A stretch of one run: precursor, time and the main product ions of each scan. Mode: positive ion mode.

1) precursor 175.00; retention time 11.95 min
MZ <- c(167.1543, 140.9909, 138.9927, 135.0440, 127.0154, 118.0862, 98.9875, 95.0534, 93.0741, 91.0594, 83.0930, 81.0772, 80.9809, 73.0760, 65.0387, 64.9274, 63.9288, 62.9632, 62.9292, 59.0606, 58.0654, 55.0545)
y <- c(4, 6, 14, 5, 3, 12, 100, 3, 5, 5, 4, 4, 4, 4, 3, 4, 3, 7, 10, 6, 4, 5)

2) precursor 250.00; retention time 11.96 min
MZ <- c(165.0547, 128.0620, 121.0648, 115.0543, 109.1012, 105.0460, 101.0620, 95.0898, 95.0534, 93.0741, 91.0594, 81.0772, 79.0590, 77.0409, 67.0544, 65.0387, 63.9288, 59.0606, 59.0494, 55.0545, 53.0389, 51.0233)
y <- c(20, 11, 20, 18, 13, 16, 12, 15, 23, 36, 47, 16, 26, 13, 17, 26, 12, 100, 17, 17, 21, 12)

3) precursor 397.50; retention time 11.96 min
MZ <- c(340.2595, 322.2488, 177.1122, 164.9207, 149.0234, 144.1020, 133.0860, 131.0703, 114.0914, 96.0852, 91.0594, 89.0658, 87.0500, 81.0773, 79.0590, 73.0285, 71.0856, 69.0700, 69.0336, 67.0544, 59.0606, 55.0546)
y <- c(4, 4, 6, 3, 3, 6, 15, 3, 12, 6, 4, 19, 6, 3, 6, 3, 3, 6, 5, 3, 100, 4)

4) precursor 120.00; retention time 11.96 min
MZ <- c(118.0862, 105.0711, 105.0460, 100.0791, 98.9875, 95.0535, 91.0594, 81.0772, 79.0590, 69.0700, 69.0336, 67.0544, 65.0387, 64.9274, 62.9292, 60.0446, 59.0732, 59.0606, 58.0654, 58.0290, 55.0545, 53.0389)
y <- c(62, 8, 8, 29, 92, 12, 26, 14, 16, 7, 9, 16, 12, 10, 21, 90, 79, 24, 100, 12, 24, 10)

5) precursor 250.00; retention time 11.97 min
MZ <- c(165.0547, 121.0648, 115.0543, 109.1012, 107.0868, 105.0711, 105.0460, 101.0620, 95.0898, 95.0535, 93.0741, 91.0594, 83.0930, 81.0772, 79.0590, 77.0409, 67.0544, 65.0387, 59.0606, 59.0494, 55.0545, 53.0389)
y <- c(17, 17, 16, 13, 11, 11, 15, 10, 14, 21, 33, 41, 10, 14, 21, 11, 14, 21, 100, 15, 16, 18)

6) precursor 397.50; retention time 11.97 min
MZ <- c(344.2067, 340.2595, 322.2487, 177.1122, 164.9206, 155.0702, 149.0234, 144.1020, 133.0859, 123.1168, 114.0914, 96.0851, 91.0594, 89.0658, 87.0500, 81.0772, 79.0590, 71.0856, 69.0700, 69.0336, 59.0606, 55.0545)
y <- c(3, 4, 4, 5, 3, 4, 3, 12, 12, 4, 13, 7, 4, 14, 8, 4, 7, 3, 7, 7, 100, 4)

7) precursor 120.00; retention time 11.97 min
MZ <- c(118.0863, 105.0711, 100.0791, 98.9875, 95.0535, 91.0594, 81.0772, 79.0590, 69.0336, 67.0544, 65.0387, 64.9274, 62.9632, 62.9292, 60.0446, 59.0732, 59.0606, 58.0654, 58.0290, 55.0545, 53.0389, 51.0233)
y <- c(44, 5, 18, 100, 7, 18, 10, 10, 6, 10, 9, 6, 6, 15, 63, 55, 16, 70, 8, 18, 8, 5)

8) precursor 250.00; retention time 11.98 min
MZ <- c(165.0547, 121.0648, 115.0542, 109.1012, 105.0460, 98.9875, 95.0898, 95.0534, 93.0741, 91.0594, 81.0772, 79.0590, 77.0409, 67.0544, 65.0387, 63.9288, 62.9292, 59.0606, 59.0494, 55.0545, 53.0389, 51.0233)
y <- c(18, 17, 16, 11, 14, 11, 12, 20, 32, 40, 14, 21, 11, 14, 23, 11, 11, 100, 14, 15, 17, 11)

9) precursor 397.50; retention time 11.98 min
MZ <- c(344.2067, 340.2595, 322.2488, 177.1122, 164.9207, 155.0703, 149.0234, 144.1020, 133.0859, 123.1168, 114.0914, 96.0851, 91.0594, 89.0658, 87.0500, 81.0773, 79.0590, 69.0700, 69.0336, 67.0543, 59.0606, 55.0545)
y <- c(5, 5, 5, 4, 3, 3, 4, 18, 11, 6, 14, 7, 4, 13, 10, 5, 8, 7, 7, 3, 100, 4)

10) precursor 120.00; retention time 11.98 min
MZ <- c(118.0862, 105.0711, 105.0459, 100.0791, 98.9875, 95.0534, 91.0594, 81.0772, 79.0590, 69.0336, 67.0543, 65.0387, 64.9274, 62.9632, 62.9292, 60.0446, 59.0732, 59.0606, 58.0654, 58.0290, 55.0545, 53.0389)
y <- c(33, 5, 4, 15, 100, 6, 14, 7, 8, 5, 9, 7, 4, 6, 9, 50, 41, 15, 52, 7, 14, 5)

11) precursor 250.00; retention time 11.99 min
MZ <- c(207.1490, 165.0546, 128.0620, 121.0648, 115.0542, 109.1012, 105.0460, 98.9875, 95.0898, 95.0535, 93.0741, 91.0594, 81.0772, 79.0590, 77.0409, 67.0543, 65.0387, 62.9292, 59.0606, 59.0494, 55.0545, 53.0389)
y <- c(11, 14, 10, 15, 14, 9, 12, 11, 11, 19, 27, 39, 12, 19, 11, 13, 23, 12, 100, 14, 14, 16)

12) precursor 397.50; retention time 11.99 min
MZ <- c(344.2066, 340.2594, 322.2489, 177.1122, 164.9207, 155.0703, 149.0234, 144.1020, 133.0859, 123.1169, 114.0914, 96.0851, 91.0594, 89.0658, 87.0500, 81.0773, 79.0590, 69.0700, 69.0336, 67.0544, 59.0606, 55.0546)
y <- c(7, 5, 5, 4, 4, 3, 4, 24, 10, 7, 14, 7, 5, 12, 12, 6, 8, 7, 6, 4, 100, 4)

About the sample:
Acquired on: Q Exactive HF-X
Study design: Nontarget LC-HRMS analysis of water-soluble organic compounds in PM2.5 air samples from the Maldives. The runs include samples, blanks, standards and urban dust reference material.
Run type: blank
Data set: MCOH LC-Orbitrap HRMS ESI+ WSOC Dataset
Accession: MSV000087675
